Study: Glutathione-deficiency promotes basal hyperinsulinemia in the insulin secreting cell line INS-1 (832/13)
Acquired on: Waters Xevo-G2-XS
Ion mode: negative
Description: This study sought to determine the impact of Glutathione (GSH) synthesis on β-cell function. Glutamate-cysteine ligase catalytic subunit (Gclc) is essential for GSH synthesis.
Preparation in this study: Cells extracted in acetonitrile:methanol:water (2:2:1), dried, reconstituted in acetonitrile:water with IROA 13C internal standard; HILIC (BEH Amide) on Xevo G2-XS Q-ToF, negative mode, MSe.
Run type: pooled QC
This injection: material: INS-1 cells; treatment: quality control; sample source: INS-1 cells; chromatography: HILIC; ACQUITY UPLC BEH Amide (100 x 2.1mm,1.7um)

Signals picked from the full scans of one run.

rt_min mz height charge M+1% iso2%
1.24 862.561 7.6e3 - - -
1.24 383.315 6.8e3 - - -
1.24 241.070 5.7e3 - - -
1.24 171.102 4.9e4 1 9 -
1.24 256.237 1.9e4 - - -
1.24 593.169 9.6e3 - - -
1.24 552.321 8.8e3 1 36 -
1.24 722.784 5.7e3 - - -
1.24 357.050 5.7e3 - - -
1.24 810.564 5.5e3 - - -
1.24 468.191 5.4e3 1 34 -
1.25 813.548 1.4e4 - - -
1.25 871.615 9.8e3 - - -
1.25 753.530 9.8e3 - - -
1.25 833.602 9.0e3 - - -
1.25 338.196 7.6e3 - - -
1.25 167.106 1.7e4 - - -
1.26 769.555 7.9e4 - - -
1.26 211.097 3.7e4 - - -
1.27 843.587 6.8e4 - - -
1.27 139.005 1.4e4 - - -
1.28 480.305 6.1e3 - - -
1.29 764.801 2.3e4 - - -
1.29 815.560 2.9e4 - - -
1.29 788.812 8.5e3 - - -
1.30 871.600 8.0e3 - - -
1.30 529.268 7.3e3 - - -
1.30 547.319 5.6e3 1 40 -
1.31 719.466 5.9e3 - - -
1.32 523.319 1.2e4 1 30 -
1.33 822.559 1.1e4 - - -
1.33 222.079 9.4e3 - - -
1.33 701.495 5.7e3 - - -
1.34 79.956 7.1e3 - - -
1.35 821.573 2.3e4 1 46 -
1.35 248.579 8.0e3 - - -
1.35 696.474 6.2e3 - - -
1.35 732.492 5.6e3 - - -
1.35 808.575 5.3e3 - - -
1.36 503.349 1.8e4 1 28 11
1.36 755.543 5.6e3 - - -
1.37 742.815 1.4e4 - - -
1.38 501.336 1.9e4 1 29 -
1.38 369.300 9.6e3 - - -
1.38 797.549 1.0e4 - - -
1.38 872.578 5.8e3 - - -
1.39 797.539 1.0e4 - - -
1.39 822.571 1.0e4 - - -
1.39 822.556 1.0e4 - - -
1.40 315.253 1.1e4 1 20 -
1.42 353.047 1.8e4 1 21 -
1.42 209.154 5.6e3 - - -
1.43 248.583 7.2e3 - - -
1.43 816.864 5.7e3 - - -
1.44 248.579 6.7e3 - - -
1.44 136.039 6.5e3 - - -
1.44 138.055 4.0e4 - - -
1.44 719.530 7.5e3 - - -
1.45 475.319 4.1e4 1 25 9
1.45 473.302 7.4e3 1 26 -
1.45 108.044 6.1e3 - - -
1.46 256.233 2.0e4 - - -
1.46 241.070 5.4e3 - - -
1.51 744.831 8.8e3 - - -
1.51 759.517 5.2e3 - - -
1.52 136.006 7.0e3 - - -
1.55 823.562 4.2e4 - - -
1.55 824.551 3.7e4 - - -
1.55 849.573 1.6e4 - - -
1.55 873.572 5.5e3 - - -
1.55 241.070 5.4e3 2 24 -
1.55 480.307 5.8e3 - - -
1.55 848.556 5.6e3 - - -
1.55 270.208 5.4e3 - - -
1.56 711.480 6.2e3 - - -
1.56 782.564 5.4e3 - - -
1.56 447.288 5.3e3 1 29 -
1.57 165.056 2.0e4 - - -
1.57 896.617 7.5e3 - - -
1.58 755.537 5.4e3 - - -
1.58 733.499 5.2e3 - - -
1.58 762.788 2.0e4 - - -
1.58 719.488 1.9e4 - - -
1.58 735.488 8.5e3 - - -
1.58 1014.812 5.4e3 1 56 -
1.59 552.322 7.9e3 1 37 -
1.59 822.560 7.8e3 - - -
1.59 313.165 6.0e3 - - -
1.59 782.558 5.4e3 - - -
1.59 696.477 5.4e3 - - -
1.60 297.152 1.1e4 - - -
1.60 241.073 5.3e3 - - -
1.60 296.082 9.1e4 - - -
1.60 342.087 5.2e4 1 14 -
1.60 157.086 2.4e4 - - -
1.60 734.486 1.8e4 - - -
1.60 332.058 1.5e4 - - -
1.60 107.035 6.6e3 - - -
1.60 181.024 5.6e3 - - -
1.60 341.083 5.6e3 - - -
1.61 281.247 3.0e4 - - -
1.61 434.025 9.3e3 1 25 -
1.61 334.056 5.9e3 - - -
1.61 356.048 3.1e4 1 21 9
1.61 398.095 1.1e4 1 22 -
1.62 333.205 1.4e4 1 21 -
1.62 355.284 1.3e4 1 25 -
1.62 711.484 7.5e3 - - -
1.62 187.133 8.4e3 - - -
1.63 713.495 1.5e4 - - -
1.63 183.101 7.7e3 - - -
1.63 235.118 4.2e4 1 13 -
1.63 727.517 6.7e3 - - -
1.63 241.070 6.2e3 - - -
1.64 247.119 1.4e4 - - -
1.64 253.217 5.6e3 - - -
1.64 235.121 4.4e4 1 12 -
1.64 268.192 9.9e3 - - -
1.65 730.539 5.9e4 1 36 -
1.65 256.958 6.8e3 - - -
1.65 217.109 5.5e3 - - -
1.66 671.465 4.0e4 1 54 -
1.66 716.793 3.1e4 - - -
1.66 232.925 1.6e4 - - -
1.66 167.106 1.3e4 - - -
1.66 292.060 8.7e3 - - -
1.66 643.433 8.7e3 - - -
1.66 557.281 7.0e3 - - -
1.66 670.455 5.3e3 - - -
1.66 685.478 5.2e3 - - -
1.66 211.097 2.5e4 - - -
1.66 645.449 1.8e4 1 42 -
1.67 363.251 5.3e3 1 29 -
1.68 341.269 1.9e4 1 24 -
1.69 790.837 3.7e4 - - -
1.69 848.567 5.4e3 - - -
1.70 776.827 1.6e4 - - -
1.71 702.508 3.5e4 - - -
1.71 717.010 7.2e3 - - -
1.71 264.157 6.7e3 - - -
1.71 711.478 6.2e3 - - -
1.71 732.535 6.1e3 - - -
1.71 872.563 8.0e3 - - -
1.72 207.123 1.0e4 - - -
1.72 236.123 5.9e3 - - -
1.72 973.722 5.8e3 1 61 -
1.73 217.109 5.6e3 - - -
1.73 236.120 5.6e3 - - -
1.74 703.510 1.2e4 - - -
1.74 235.118 4.7e4 - - -
1.74 217.106 6.0e3 - - -
1.75 232.925 9.4e3 - - -
1.75 301.106 8.1e3 - - -
1.77 122.070 1.1e4 - - -
1.77 711.485 5.5e3 - - -
1.78 243.179 1.4e4 - - -
1.78 236.120 6.3e3 - - -
1.79 691.510 1.8e4 - - -
1.79 874.569 5.2e3 - - -
1.79 232.925 9.4e3 - - -
1.80 690.505 5.9e4 - - -
1.80 674.480 8.2e3 1 34 -
1.80 704.517 7.2e3 - - -
1.80 896.632 6.8e3 - - -
1.81 256.237 1.7e4 - - -
1.81 732.497 5.4e3 - - -
1.81 335.164 5.5e3 - - -
1.82 920.632 6.3e3 - - -
1.82 136.006 6.1e3 - - -
1.82 660.460 9.0e3 - - -
1.83 663.480 7.8e3 - - -
1.83 908.625 5.3e3 - - -
1.84 121.029 5.1e4 - - -
1.84 822.583 1.1e4 - - -
1.85 928.607 1.5e4 1 56 -
1.85 895.622 1.0e4 - - -
1.86 882.608 9.6e3 - - -
1.86 874.561 6.1e3 1 60 -
1.86 810.563 5.3e3 1 55 -
1.86 902.594 1.8e4 - - -
1.86 930.622 1.1e4 1 53 34
1.86 849.566 6.6e3 - - -
1.87 662.475 2.2e4 - - -
1.87 871.605 8.3e3 - - -
1.88 232.922 9.4e3 - - -
1.88 836.563 5.8e3 - - -
1.88 256.958 5.3e3 - - -
1.88 676.489 5.6e3 - - -
1.89 850.562 6.1e4 - - -
1.89 882.617 9.8e3 - - -
1.89 782.546 9.6e3 - - -
1.89 848.556 8.8e3 - - -
1.89 808.576 8.0e3 - - -
1.89 167.107 6.6e3 - - -
1.89 211.097 1.3e4 - - -
1.89 903.595 9.3e3 - - -
1.89 926.599 8.4e3 - - -
1.90 862.563 5.6e3 1 57 -
1.91 159.101 6.3e3 - - -
1.91 848.549 8.8e3 - - -
